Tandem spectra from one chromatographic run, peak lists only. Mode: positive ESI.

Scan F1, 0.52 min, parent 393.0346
110.9762	11
126.0127	5
126.0552	7
138.9690	11
149.0240	5
156.9815	52
174.9917	63
193.0016	58
211.0149	7
232.9720	5
256.9973	5
275.0078	100
276.0121	5
293.0197	62

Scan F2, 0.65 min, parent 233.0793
84.9602	36
86.0963	33
100.9699	14
118.9797	25
134.9749	20
145.0197	21
162.9687	25
169.0229	15
170.9833	15
172.9935	17
180.9819	17
182.0079	16
193.0053	27
233.0815	100

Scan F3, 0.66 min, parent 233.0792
84.0451	9
84.9627	11
86.0960	14
100.9675	17
113.9662	12
118.9452	11
125.9904	16
143.9974	10
157.9930	12
162.9686	12
180.9734	9
183.0207	10
208.9726	12
233.0826	100

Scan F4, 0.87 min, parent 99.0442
78.5187	23
89.1616	21
99.0422	100

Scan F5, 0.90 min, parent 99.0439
88.0192	4
96.0113	11
99.0433	100

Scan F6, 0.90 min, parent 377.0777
99.0032	6
126.0120	100
127.0137	8
130.0515	9
144.0209	6
146.9732	6
150.0654	6
182.0865	5
190.0125	5
280.9670	7
286.0501	10
357.0580	7
359.0740	33
377.0779	24

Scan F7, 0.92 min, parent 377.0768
126.0113	100
128.0065	10
128.0236	8
144.0249	13
145.0057	14
158.0462	10
166.0860	13
216.8832	9
245.0278	9
259.0004	8
286.0479	19
359.0758	22
361.0593	12
377.0786	42

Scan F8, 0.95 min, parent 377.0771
126.0113	100
128.0079	11
130.0469	6
166.0847	11
172.0197	7
194.0043	5
231.9693	5
247.0432	7
249.0234	5
258.1146	4
285.0518	5
286.0564	10
359.0665	25
377.0740	42

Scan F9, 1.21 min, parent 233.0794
75.0276	6
84.9604	18
86.9553	6
125.9852	6
128.9507	6
135.0007	9
144.9634	7
148.9937	7
162.9676	7
163.0254	9
179.0206	6
190.9617	12
199.1546	7
233.0801	100

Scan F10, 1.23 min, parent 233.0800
84.9597	11
105.0356	17
114.9445	8
125.9847	22
143.9964	23
144.9567	18
162.9730	26
163.0275	12
179.0221	8
181.0410	14
193.0034	11
208.9710	9
210.0222	8
233.0819	100

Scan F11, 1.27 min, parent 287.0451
90.9495	12
120.9957	10
122.0649	11
126.0112	100
127.0161	19
130.9999	11
139.9994	9
144.0233	20
189.1254	22
253.1426	10
268.0725	10
268.1530	14
276.1642	11
285.0436	10

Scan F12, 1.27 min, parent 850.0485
151.0162	7
212.9158	10
228.9117	6
319.9287	7
329.9985	8
357.0626	6
543.9617	7
656.0085	6
675.9781	12
693.9979	8
695.9893	6
808.0034	100
809.0016	26
850.0424	8

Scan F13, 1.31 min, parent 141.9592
77.0843	11
81.0710	15
83.0221	13
83.0865	16
84.9595	100
90.9476	12
110.0984	13
112.1142	11
113.0690	17
113.9618	41
114.9549	12
124.0416	13
125.9826	10
130.0554	12

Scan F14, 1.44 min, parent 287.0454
84.9609	6
88.0380	11
111.0003	6
125.0038	8
126.0115	100
134.9809	7
199.1638	7
228.9889	6
244.0302	6
249.1384	6
251.2035	6
268.0818	6
271.0520	6
287.0446	20

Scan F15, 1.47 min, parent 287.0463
98.9975	16
110.0620	7
121.0653	13
126.0120	100
128.0099	11
144.0212	16
184.9778	8
195.0447	8
198.9758	14
205.1101	7
218.0697	8
234.0492	9
280.9008	10
287.0498	21

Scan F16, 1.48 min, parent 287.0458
86.0961	6
88.0389	8
97.0647	5
98.9982	11
126.0112	100
163.0760	5
209.9539	6
213.0459	6
230.9976	5
235.1071	6
258.0510	5
267.1470	6
268.1299	6
287.0444	13

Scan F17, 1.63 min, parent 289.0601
84.0789	11
88.0346	14
105.0308	12
108.8563	19
122.0295	19
125.9908	15
126.0123	100
127.0158	13
150.0954	13
163.0879	11
166.0141	11
181.0007	14
251.1747	11
271.0376	14

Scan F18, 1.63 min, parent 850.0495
155.9844	6
175.9919	8
225.9476	5
250.9116	6
319.9289	5
328.9835	7
452.9429	6
675.9791	13
676.9835	6
693.9793	5
695.9785	5
808.0015	100
809.0002	12
850.0424	8

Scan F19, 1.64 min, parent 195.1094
81.0346	11
84.9590	19
104.9831	10
128.9959	9
135.0431	32
138.0676	9
152.9700	10
153.0656	13
163.9470	12
166.9874	9
168.0415	9
178.0900	9
179.0659	10
195.1115	100

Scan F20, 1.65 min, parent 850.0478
167.9365	6
227.9308	16
228.9102	10
246.9185	8
247.9297	8
299.9398	5
333.0318	7
415.3263	6
441.7232	5
675.9801	12
682.5628	6
808.0019	100
809.0073	31
850.0575	15

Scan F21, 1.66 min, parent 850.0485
177.9886	6
227.9327	8
236.9595	6
245.9366	17
248.9167	7
299.9267	6
455.9335	6
543.9592	5
563.9611	7
656.0077	7
675.9756	11
808.0039	100
809.0122	11
850.0412	15

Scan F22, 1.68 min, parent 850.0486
167.9324	6
175.9865	9
212.9163	8
227.9235	5
245.9371	16
246.9167	6
247.0034	6
319.9357	7
543.9620	6
675.9771	21
693.9797	6
808.0017	100
809.0090	17
850.0425	14

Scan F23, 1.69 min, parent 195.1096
84.9629	14
88.9512	18
98.9752	12
115.0074	12
122.0174	12
124.1113	14
135.0429	26
135.1028	11
147.9989	14
153.0111	12
166.9885	19
168.1426	12
179.0929	12
195.1125	100

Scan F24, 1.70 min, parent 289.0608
84.0819	11
86.0061	13
88.0403	23
113.0576	16
126.0121	100
138.0543	12
145.0113	14
156.9776	12
162.9395	13
181.0493	13
188.0290	14
221.9571	12
230.0448	15
243.0814	14

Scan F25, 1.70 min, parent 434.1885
112.0402	11
112.1139	7
128.0909	6
145.1364	8
159.0581	12
169.1012	11
201.0961	8
218.1027	8
233.0727	8
336.8879	8
337.1050	7
391.1848	6
404.1316	6
434.1907	100

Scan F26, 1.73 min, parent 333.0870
99.0006	5
105.0329	22
125.0060	5
126.0120	100
127.0128	6
128.0076	9
144.0231	25
149.0611	81
150.0650	6
242.0600	5
245.0347	10
315.0786	8
331.0725	11
333.0890	12

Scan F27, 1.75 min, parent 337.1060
98.9728	4
105.0176	4
126.0139	4
173.0084	4
185.0076	4
194.9760	4
198.9282	4
216.9773	5
232.0417	5
251.1791	7
276.1708	4
318.2039	4
323.3668	4
337.1054	100

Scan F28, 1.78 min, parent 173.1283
84.9592	51
114.0913	100
125.9869	20
129.0559	7
131.1194	54
132.1096	9
140.0311	9
143.9928	7
144.9998	6
156.1282	8
163.0155	9
167.9153	11
167.9743	8
173.1318	65

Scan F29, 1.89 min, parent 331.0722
99.0030	5
105.0338	7
125.0047	4
126.0123	100
127.0131	3
128.0058	4
130.0520	7
144.0220	15
149.0612	56
178.0869	3
245.0332	11
311.1358	3
313.0633	11
331.0728	22

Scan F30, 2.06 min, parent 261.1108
79.0526	16
95.0577	18
97.9683	16
117.9344	17
123.1129	18
127.0602	18
185.9827	19
190.0236	16
193.0018	28
210.1191	20
214.9724	22
242.1377	38
245.1296	17
261.1106	100

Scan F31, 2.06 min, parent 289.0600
113.0584	29
116.9611	18
122.9498	18
126.0129	100
127.0144	21
127.0407	18
144.9341	19
154.0805	23
157.0238	18
163.0256	20
218.9990	17
227.9774	20
242.0729	19
249.0309	20

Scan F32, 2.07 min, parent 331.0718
99.0009	3
105.0333	7
126.0116	100
127.0176	3
128.0072	3
144.0263	9
149.0611	56
240.0474	3
244.9799	3
245.0354	10
257.0363	4
311.1380	3
313.0674	11
331.0719	28

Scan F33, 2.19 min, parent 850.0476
207.9181	6
227.9304	5
229.9204	6
245.9364	13
391.9455	4
543.9636	9
563.9635	5
655.9768	7
675.9866	8
696.0149	5
807.9167	7
808.0020	100
809.0042	28
850.0381	11

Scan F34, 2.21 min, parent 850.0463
132.9984	6
227.9292	6
236.9602	7
247.9354	8
254.9692	7
274.9686	6
563.9723	6
655.9799	7
675.9847	13
807.9068	6
808.0016	100
808.9945	8
809.0449	6
810.0068	7

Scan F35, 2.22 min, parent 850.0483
165.9464	4
167.9219	4
175.9893	4
227.9287	8
234.0843	4
236.9620	5
245.9425	5
254.9668	5
563.9684	7
675.9805	15
677.0016	6
808.0011	100
809.0046	22
850.0597	12

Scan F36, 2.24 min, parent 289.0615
83.9873	12
88.0403	15
96.0349	8
105.0297	8
111.0441	9
126.0104	100
126.0949	10
132.9731	7
166.0538	24
186.0453	8
220.9906	8
235.0526	8
262.9289	11
289.0641	27

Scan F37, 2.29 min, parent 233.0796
84.9602	23
113.9651	7
123.0673	5
125.0974	4
133.9714	5
144.9575	10
149.9419	5
162.9715	11
163.0299	6
181.0399	7
193.0057	8
202.1303	5
223.0458	5
233.0814	100

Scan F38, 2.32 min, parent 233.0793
84.9597	30
114.0632	7
119.0685	6
125.9859	18
127.0947	7
143.9968	18
144.9583	18
155.1083	11
162.0114	7
162.9676	15
163.0301	12
192.9993	14
208.9723	10
233.0802	100

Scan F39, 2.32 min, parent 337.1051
86.0950	6
109.1023	6
149.0130	6
149.0551	6
163.0104	6
168.0932	6
205.8922	6
230.9924	6
240.9752	8
251.1501	6
251.1775	15
285.0647	8
317.8943	8
337.1059	100

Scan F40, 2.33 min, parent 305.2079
84.0782	12
86.0945	16
113.0649	12
126.0114	24
135.9464	12
150.0877	12
168.1367	11
181.0653	12
195.0013	12
234.9730	11
251.1369	10
251.1780	100
253.8842	10
287.1909	15

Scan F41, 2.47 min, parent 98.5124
80.9754	48
81.0310	59
87.0028	100

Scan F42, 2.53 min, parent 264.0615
85.0430	14
100.0202	13
100.0761	11
110.0699	38
125.0025	14
126.0129	100
127.0143	12
143.0301	14
156.0735	19
240.9810	11
243.1154	11
246.1401	15
255.1550	11
264.0625	15

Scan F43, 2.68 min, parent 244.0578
100.0220	62
102.0174	5
116.0708	100
117.0731	11
126.0117	54
143.0281	20
144.0249	7
144.0805	5
146.0610	13
156.0470	11
173.0302	11
188.0719	18
195.0334	24
196.0360	5

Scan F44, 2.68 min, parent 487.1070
100.0209	22
116.0710	36
126.0124	44
143.0277	21
183.0339	9
195.0337	14
213.1240	8
245.0333	18
281.0153	14
344.0491	20
396.0801	100
397.0820	18
469.0986	14
487.1097	27

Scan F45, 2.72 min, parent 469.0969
100.0219	15
126.0126	96
143.0279	21
171.0222	13
183.0598	25
197.0761	37
199.0544	14
240.0807	22
245.0339	9
268.0756	12
303.0274	12
384.0817	24
428.0724	13
469.0974	100

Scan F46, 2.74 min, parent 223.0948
84.0478	6
94.0631	6
106.0657	7
108.0806	6
122.0969	6
134.0955	7
136.1101	14
148.1222	6
149.0979	7
162.0901	8
178.0850	6
179.0984	7
207.1507	8
223.0967	100

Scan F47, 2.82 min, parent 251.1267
81.0706	24
84.0806	37
93.0672	19
107.0497	21
115.0534	22
129.0695	20
146.0945	20
151.0857	24
159.0762	22
172.0515	23
174.0609	22
193.0928	20
227.0510	20
251.1244	100

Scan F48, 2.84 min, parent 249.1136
91.0547	35
115.0576	45
118.0880	81
123.1146	34
129.0896	33
141.0926	34
153.0944	41
158.0680	35
159.0441	35
161.1011	33
167.1053	33
186.1067	31
187.0804	34
249.1127	100

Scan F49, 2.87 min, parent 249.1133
115.0575	16
121.0671	20
126.0125	17
128.0609	27
129.0692	19
141.0696	12
142.0755	14
149.0577	15
170.0744	13
173.0624	15
203.0705	16
204.0769	21
234.1458	13
249.1117	100

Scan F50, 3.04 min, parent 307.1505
81.0715	3
107.0808	2
121.1059	2
137.0443	3
171.0759	2
197.0089	2
233.1567	2
285.0667	2
289.1465	3
290.1817	2
291.1598	3
291.1995	2
305.1374	7
307.1525	100

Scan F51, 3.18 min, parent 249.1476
95.0859	8
109.0652	6
154.1250	7
156.9719	7
159.0693	5
162.1306	6
192.1240	6
195.0586	11
204.1721	6
215.0984	7
228.0829	7
229.2148	7
231.1008	7
249.1478	100

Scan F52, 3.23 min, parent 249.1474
124.0859	14
134.0597	8
146.1039	13
157.0994	11
176.0640	8
183.0499	8
188.1175	8
189.1654	8
191.0951	11
203.0012	9
212.9946	9
213.0211	8
237.0862	12
249.1491	100

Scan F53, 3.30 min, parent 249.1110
83.0858	10
139.0065	11
144.1120	12
151.0101	13
162.0852	13
163.1140	14
169.0996	11
203.0928	13
205.1027	15
219.8778	12
229.0815	13
229.2521	11
233.1740	11
249.1140	100

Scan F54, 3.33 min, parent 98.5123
85.1447	5
87.0051	100
88.6769	6
96.5307	27
97.0090	19

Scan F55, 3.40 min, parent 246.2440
85.0288	9
86.9906	6
88.0385	11
114.9545	6
129.9238	6
151.9453	6
158.9984	6
162.1082	10
167.1146	6
190.0951	6
199.1564	6
215.1156	8
227.1342	6
246.2461	100

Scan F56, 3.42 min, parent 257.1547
85.0285	71
87.0993	51
110.0604	64
119.0874	70
129.0772	50
135.1200	49
144.0099	49
149.0957	71
155.0888	63
155.1459	57
163.0765	100
200.0699	53
235.1006	53
240.2311	54

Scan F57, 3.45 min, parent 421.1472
83.0850	8
97.1025	5
157.0871	5
171.1043	5
175.0970	4
189.1126	7
213.1130	16
227.1282	14
231.1242	18
245.1391	27
383.2100	7
401.2182	13
402.2168	4
421.1493	100

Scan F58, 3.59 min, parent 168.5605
77.0380	12
95.0492	7
95.0850	4
105.0349	100
106.0359	11
109.0644	5
129.0214	4
148.9918	6
151.0268	4
151.0827	7
157.0145	6
157.0568	18
163.0103	4
166.0547	19

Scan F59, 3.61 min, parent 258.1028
105.0340	75
106.0357	29
117.0898	10
118.0940	8
160.9939	24
163.0762	100
164.0799	63
166.0591	11
179.0027	13
197.0126	34
197.0812	10
206.0890	15
215.0274	22
245.1063	7

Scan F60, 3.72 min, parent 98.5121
81.0670	28
87.0025	100
94.0272	34
96.0090	93

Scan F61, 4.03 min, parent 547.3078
97.1004	67
125.0960	43
213.1170	100
227.1282	87
245.1358	43
337.1115	68
341.1947	60
355.2088	69
359.2069	52
373.2332	75
413.2386	56
511.2036	42
511.2814	60
529.3065	87

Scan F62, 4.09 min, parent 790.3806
86.0959	8
105.0698	71
121.0646	33
129.0519	8
147.0633	13
261.1142	8
267.1267	11
268.1161	7
387.1801	100
388.1863	20
389.1951	13
403.2474	7
407.2014	7
409.1657	71

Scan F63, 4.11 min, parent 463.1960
85.0652	6
149.0939	8
163.1109	7
170.1139	7
187.0617	5
244.0742	6
245.0727	5
280.2718	6
365.8004	7
426.2557	8
461.1955	6
461.2421	10
461.3077	6
463.1940	100

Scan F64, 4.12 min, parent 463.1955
79.0519	5
81.0667	5
93.0725	8
120.0854	6
127.1152	6
165.0934	7
189.1180	6
193.0865	5
245.1471	7
325.2934	5
330.1880	6
409.2726	6
444.3165	5
463.1945	100

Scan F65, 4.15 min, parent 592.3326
97.1017	59
111.0825	25
125.0962	61
153.0894	24
171.1030	23
227.1304	100
369.1919	25
387.2058	33
401.2204	52
415.2307	24
539.2845	26
540.2597	23
557.2910	52
559.2969	26

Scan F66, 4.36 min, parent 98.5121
87.0041	100
87.5231	28
96.0103	85

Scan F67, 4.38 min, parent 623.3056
83.0491	4
95.0843	4
125.0983	8
127.0781	5
209.0778	15
211.0949	9
225.9354	3
227.1302	8
229.9221	5
435.1965	9
437.2274	5
621.3428	4
621.4060	6
623.3015	100

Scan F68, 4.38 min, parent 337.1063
86.0973	5
122.9120	5
133.9679	5
136.0798	8
149.0161	7
155.1064	5
199.1513	5
233.1990	5
245.1690	5
248.2058	5
307.1173	5
335.1440	6
335.2218	17
337.1058	100

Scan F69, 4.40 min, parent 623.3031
164.9592	8
192.9742	5
209.0788	6
227.9258	6
245.9366	8
247.9357	5
287.9480	6
369.1473	6
393.9650	6
437.2162	7
540.0047	10
620.3414	5
621.3228	9
623.3039	100

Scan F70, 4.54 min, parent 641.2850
125.0976	8
136.0850	8
153.1244	11
155.0453	9
209.0509	9
213.1176	10
227.0614	23
227.1287	34
228.1326	8
263.0741	9
264.1545	8
359.2572	8
639.3438	13
641.2838	100

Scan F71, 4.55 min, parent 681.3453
83.0868	20
153.1287	10
181.1205	10
184.0747	15
211.0945	10
225.1247	10
227.1340	9
267.1189	17
323.1855	11
367.1970	12
493.2419	16
679.4011	11
679.4481	15
681.3452	100

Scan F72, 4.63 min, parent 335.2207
105.0330	4
110.0686	2
115.0576	2
123.0820	2
150.0592	2
153.0886	2
202.0947	2
250.1207	2
263.1336	2
273.8664	2
291.0473	2
301.2210	2
333.2100	7
335.2231	100

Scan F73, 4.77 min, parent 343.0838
77.0389	8
105.0337	100
106.0352	7
132.9730	3
149.0605	50
150.0641	8
163.0738	5
164.9951	3
168.9946	3
265.0038	4
267.0157	9
281.0299	3
283.0266	23
285.0285	10

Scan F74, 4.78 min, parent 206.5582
84.9600	8
95.0484	7
105.0338	100
116.9996	7
121.1003	4
133.0401	5
142.0322	5
143.9973	8
160.9968	15
165.9932	5
179.0036	17
195.0497	7
197.0111	15
198.0145	10

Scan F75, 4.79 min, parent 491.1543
81.0697	4
85.0291	11
95.0820	3
105.0331	20
107.0866	3
149.0612	22
150.0634	3
160.9901	5
179.0028	9
197.0126	10
215.0210	5
334.0976	100
335.0944	7
475.1124	5

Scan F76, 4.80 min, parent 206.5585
77.0377	4
84.9590	13
105.0331	100
106.0377	5
107.0851	5
125.9902	11
132.9620	5
133.0538	7
133.9583	6
160.9898	7
171.0322	6
179.0025	10
187.1455	7
197.0107	10

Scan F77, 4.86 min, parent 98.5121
77.9985	58
79.0032	66
82.0648	41
85.0219	45
87.0044	100
88.0036	49
92.0007	50
95.0106	45
96.0077	35

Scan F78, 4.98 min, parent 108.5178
87.0036	100
90.9459	17
95.0121	47
95.9224	29
96.0126	77
98.0167	24
105.0140	22

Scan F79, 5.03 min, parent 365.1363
93.0734	10
99.0849	9
147.1079	10
165.0927	9
179.1082	10
184.9730	10
214.9884	10
239.0946	9
263.2531	10
285.2473	12
319.6577	10
355.1599	9
363.2198	15
365.1399	100

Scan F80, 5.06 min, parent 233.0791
84.9564	11
100.9964	9
119.0727	9
138.0571	10
146.0850	9
149.9848	10
152.9849	7
160.9966	14
183.0658	11
198.0995	11
212.9913	10
214.1027	12
219.1344	11
233.0769	100

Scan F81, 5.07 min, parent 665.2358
89.0587	6
102.0725	3
109.1000	4
119.0874	8
133.0888	9
177.1110	5
210.1128	3
337.0555	5
337.1066	48
338.1086	15
351.1223	100
351.2734	3
352.1246	18
428.3298	3

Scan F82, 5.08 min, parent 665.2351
89.0599	31
124.0836	10
133.0857	33
166.0926	12
177.1136	10
188.1041	9
221.1412	9
275.1459	7
280.1367	7
337.1055	90
338.1048	16
351.1243	100
352.1222	29
353.1348	11

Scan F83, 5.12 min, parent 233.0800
97.9940	13
105.0461	13
126.0570	14
165.0725	12
186.1072	13
227.0910	8
227.1200	5
230.9962	10
231.0520	12
231.1387	18
233.0777	100

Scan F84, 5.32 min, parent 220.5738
77.0394	14
81.0324	8
98.9695	6
105.0339	100
106.0368	6
117.0045	6
151.9830	8
184.0002	7
197.0116	20
209.0229	8
209.0649	7
212.9811	10
215.0248	40
217.0196	6

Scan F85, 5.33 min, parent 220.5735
93.0692	13
105.0334	100
106.0392	15
119.0881	24
123.0839	10
151.0502	12
154.9757	12
160.9961	13
165.0693	14
179.0029	47
181.0008	22
196.1172	15
197.0153	32
215.0217	39

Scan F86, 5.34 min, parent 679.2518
95.0869	4
97.1011	4
155.0872	5
203.1850	4
237.1235	4
246.1333	4
333.1596	4
333.2011	7
337.1053	100
338.1076	11
340.1216	4
365.1369	60
366.1373	7
677.4188	9

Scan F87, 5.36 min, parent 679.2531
133.0842	17
139.0732	21
160.1206	19
221.1393	32
241.1574	19
337.1045	93
338.1061	43
365.1373	100
366.1410	45
515.6215	15
587.3586	15
676.3967	26
677.3388	14
677.4076	23

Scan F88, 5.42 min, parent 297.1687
83.0469	33
85.0638	28
93.0691	38
95.0487	39
95.0856	52
105.0325	49
105.0691	35
121.1014	36
135.1199	31
179.0030	33
179.1430	59
277.2174	54
279.2287	40
297.1698	100

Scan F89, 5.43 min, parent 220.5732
77.0392	13
81.0716	5
105.0332	100
106.0350	6
150.9841	4
160.9921	5
161.0962	4
165.9948	5
168.9892	4
179.0043	18
197.0124	19
209.0648	5
215.0208	19
216.0262	8

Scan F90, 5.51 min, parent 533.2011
105.0336	42
106.0358	3
160.9912	14
163.0760	32
179.0017	11
197.0138	10
215.0239	7
301.1103	22
362.1282	100
363.1293	9
381.1033	4
399.1139	5
503.1372	11
521.1484	4

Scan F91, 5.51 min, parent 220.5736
77.0384	11
78.0409	4
95.0482	5
105.0337	100
150.9788	5
160.9887	12
163.0769	13
178.0012	5
179.0049	16
180.0046	4
197.0113	17
209.0269	5
209.0681	8
215.0237	32

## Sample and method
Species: Homo sapiens
Acquired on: maXis
Clinical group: rotavirus vaccine responder
Extract: ethanol extraction
Material: stool
Recent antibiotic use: <1 week
Study: CMI - UVA Fecal Metabolomics 10.11.2018
Accession: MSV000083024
